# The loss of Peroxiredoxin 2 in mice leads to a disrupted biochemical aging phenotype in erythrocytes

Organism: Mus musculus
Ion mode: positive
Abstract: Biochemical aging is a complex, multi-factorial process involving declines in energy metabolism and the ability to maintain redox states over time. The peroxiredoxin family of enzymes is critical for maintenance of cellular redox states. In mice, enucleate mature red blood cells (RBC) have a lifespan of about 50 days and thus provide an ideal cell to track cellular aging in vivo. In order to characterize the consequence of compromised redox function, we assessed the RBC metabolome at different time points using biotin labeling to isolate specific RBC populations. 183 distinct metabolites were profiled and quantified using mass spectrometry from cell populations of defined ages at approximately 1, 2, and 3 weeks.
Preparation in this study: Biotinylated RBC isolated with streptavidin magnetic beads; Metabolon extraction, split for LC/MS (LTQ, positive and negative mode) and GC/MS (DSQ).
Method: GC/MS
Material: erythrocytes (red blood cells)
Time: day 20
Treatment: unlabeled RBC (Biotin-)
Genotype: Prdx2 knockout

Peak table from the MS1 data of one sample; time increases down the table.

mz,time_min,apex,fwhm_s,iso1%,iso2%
211.1,6.77,6.5e4,1,-,-
132.0,6.77,6.4e4,3,-,-
71.1,6.77,7.0e4,3,-,-
186.2,6.77,2.7e5,1,16,21
70.1,6.77,2.3e5,1,-,-
144.2,6.77,2.1e5,2,19,-
160.2,6.77,1.5e5,1,15,-
116.0,6.77,1.1e5,1,-,-
117.0,6.77,7.1e4,3,-,-
66.1,6.77,6.5e4,2,-,-
146.1,6.78,7.8e4,4,-,-
76.3,6.80,8.7e4,5,-,-
86.2,6.82,1.6e5,1,-,-
191.9,6.83,7.7e4,2,-,-
245.2,6.84,2.0e5,1,-,-
191.1,6.85,8.2e4,2,-,-
209.1,6.85,7.0e4,3,-,-
221.2,6.86,1.2e5,1,-,-
267.1,6.86,7.5e4,1,-,-
77.3,6.87,1.1e5,1,-,-
96.1,6.87,6.8e4,4,-,-
144.1,6.87,9.5e4,1,-,-
130.9,6.87,6.4e4,1,-,-
143.0,6.88,7.1e4,2,-,-
146.0,6.89,1.8e5,1,-,-
189.2,6.90,3.1e5,2,-,-
306.2,6.90,2.6e5,1,25,17
130.2,6.90,1.3e5,1,-,-
191.1,6.90,1.3e5,1,-,-
192.2,6.90,8.8e4,9,-,-
119.2,6.90,8.0e4,1,-,-
174.3,6.90,7.7e4,2,-,-
222.1,6.90,7.2e4,1,-,-
59.1,6.90,3.1e5,1,-,-
117.1,6.90,3.0e5,1,-,-
114.1,6.90,2.4e5,1,-,-
132.1,6.90,2.3e5,1,-,-
131.2,6.90,2.3e5,1,-,-
201.8,6.90,2.1e5,1,-,-
279.2,6.90,2.0e5,1,29,-
187.6,6.90,2.0e5,1,-,-
101.1,6.90,1.8e5,1,-,-
215.5,6.90,1.7e5,1,-,-
145.3,6.90,1.7e5,2,-,-
115.1,6.90,1.6e5,2,-,-
221.3,6.90,1.5e5,2,-,-
99.2,6.90,1.4e5,2,-,-
103.1,6.90,1.4e5,1,-,-
201.1,6.90,1.2e5,2,-,-
86.1,6.90,1.1e5,1,-,-
70.0,6.90,1.0e5,2,-,-
102.1,6.90,9.6e4,1,-,-
173.8,6.90,7.8e4,1,-,-
118.1,6.90,7.0e4,1,-,-
55.1,6.90,6.8e4,4,-,-
57.2,6.90,6.7e4,1,-,-
113.2,6.91,3.5e5,2,-,-
240.4,6.91,2.5e5,2,-,-
71.2,6.91,1.6e5,2,-,-
76.1,6.91,1.4e5,2,-,-
58.1,6.91,1.1e5,1,-,-
84.1,6.91,1.1e5,1,-,-
158.0,6.91,8.9e4,1,-,-
182.2,6.91,8.5e4,1,-,-
213.2,6.91,8.2e4,1,-,-
214.9,6.91,7.9e4,2,-,-
128.2,6.91,7.8e4,1,-,-
60.0,6.91,7.4e4,1,-,-
61.0,6.91,7.3e4,1,-,-
200.6,6.91,6.8e4,1,-,-
98.1,6.91,6.5e4,2,-,-
240.0,6.91,3.1e5,1,-,-
255.2,6.91,2.6e5,1,-,-
112.6,6.91,1.3e5,1,-,-
238.8,6.91,1.2e5,1,-,-
156.1,6.91,6.9e4,1,-,-
85.1,6.91,6.4e4,1,-,-
93.0,6.92,6.5e4,1,-,-
66.1,6.92,6.8e4,1,-,-
215.2,6.93,7.8e4,2,-,-
117.1,6.94,6.5e4,1,-,-
221.2,6.95,1.6e5,1,-,-
206.6,6.96,2.0e5,1,-,-
156.2,6.97,7.6e4,2,-,-
209.2,6.97,8.8e4,3,-,-
156.0,6.97,7.9e4,1,-,-
96.0,6.99,8.5e4,2,-,-
126.2,7.03,1.4e5,1,12,23
133.3,7.03,9.8e4,1,-,-
74.2,7.03,1.8e5,2,-,-
117.2,7.03,1.3e5,1,-,-
100.1,7.03,8.0e4,2,-,-
115.1,7.03,8.0e4,1,-,-
59.1,7.03,7.1e4,2,-,-
215.0,7.03,6.5e4,1,-,-
172.2,7.04,2.5e5,1,15,13
58.1,7.04,1.8e5,1,-,-
98.1,7.04,9.4e4,1,-,-
299.2,7.04,6.7e4,2,-,-
206.5,7.06,1.6e5,2,-,-
